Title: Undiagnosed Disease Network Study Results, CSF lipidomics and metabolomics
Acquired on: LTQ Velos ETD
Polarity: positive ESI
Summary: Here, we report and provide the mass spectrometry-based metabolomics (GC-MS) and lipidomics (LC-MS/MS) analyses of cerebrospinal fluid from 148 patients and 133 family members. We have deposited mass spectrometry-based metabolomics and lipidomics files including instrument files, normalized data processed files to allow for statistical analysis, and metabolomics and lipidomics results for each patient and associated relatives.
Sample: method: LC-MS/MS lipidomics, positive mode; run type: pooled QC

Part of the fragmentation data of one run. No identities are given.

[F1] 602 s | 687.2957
687.2969 23
631.2343 100
575.1719 78
519.1096 15
387.1484 66
331.0859 22
239.0468 2
198.9921 18

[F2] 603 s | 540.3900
540.3928 2
523.5096 2
522.4221 100
521.5046 53
520.4222 3
186.0736 5
185.0983 10
184.0649 24

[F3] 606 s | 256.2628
239.2296 100
238.2115 37
221.2058 94
203.1616 48
157.0794 5
143.1488 6
125.1042 6
111.1418 6
102.1125 5
97.1284 11

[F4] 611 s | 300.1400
283.2143 100
268.0962 5
258.0710 8
256.0909 5
245.1850 6
241.1491 9
240.0269 8
226.2274 10
215.0143 5
174.1670 5

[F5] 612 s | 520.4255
511.6685 6
503.2969 100
502.3967 38
485.2755 5
484.1892 5
462.2606 14
461.3188 41
460.3466 19
434.9637 12
400.2514 6

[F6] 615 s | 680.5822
672.1690 8
663.5784 23
662.7905 14
644.6746 9
622.5338 100
621.4833 12
620.0184 7
595.9393 6
595.0336 13
560.4916 13

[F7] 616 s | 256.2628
256.2612 100
239.1136 25
238.2556 22
215.0310 5
213.9948 3
197.1989 5
196.0287 7
184.1089 3
178.1116 3
125.1103 2

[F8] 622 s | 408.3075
390.3024 39
327.8604 35
288.1323 35
282.9171 39
250.1775 100
148.8262 40
146.1175 43
128.9536 39
112.9736 32
101.1097 30

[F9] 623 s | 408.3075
391.4202 43
390.2453 63
362.2910 81
349.9308 33
347.7387 99
266.2262 47
250.1705 100
249.0886 44
222.1909 48
221.2051 45

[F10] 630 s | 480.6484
462.2507 2
180.1753 36
179.1693 3
167.9934 21
163.1489 22
162.1426 24
135.1400 3
134.1335 100
133.1272 9

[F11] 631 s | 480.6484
471.9189 7
463.5354 74
462.6957 100
462.0275 73
422.9513 8
421.1039 7
417.3932 7
180.1232 8
167.9756 15
134.0846 64

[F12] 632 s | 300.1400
283.2653 100
282.2575 41
263.8211 16
257.8305 7
246.0227 7
241.0837 30
225.1487 6
180.0875 8
168.1476 12
109.0875 8
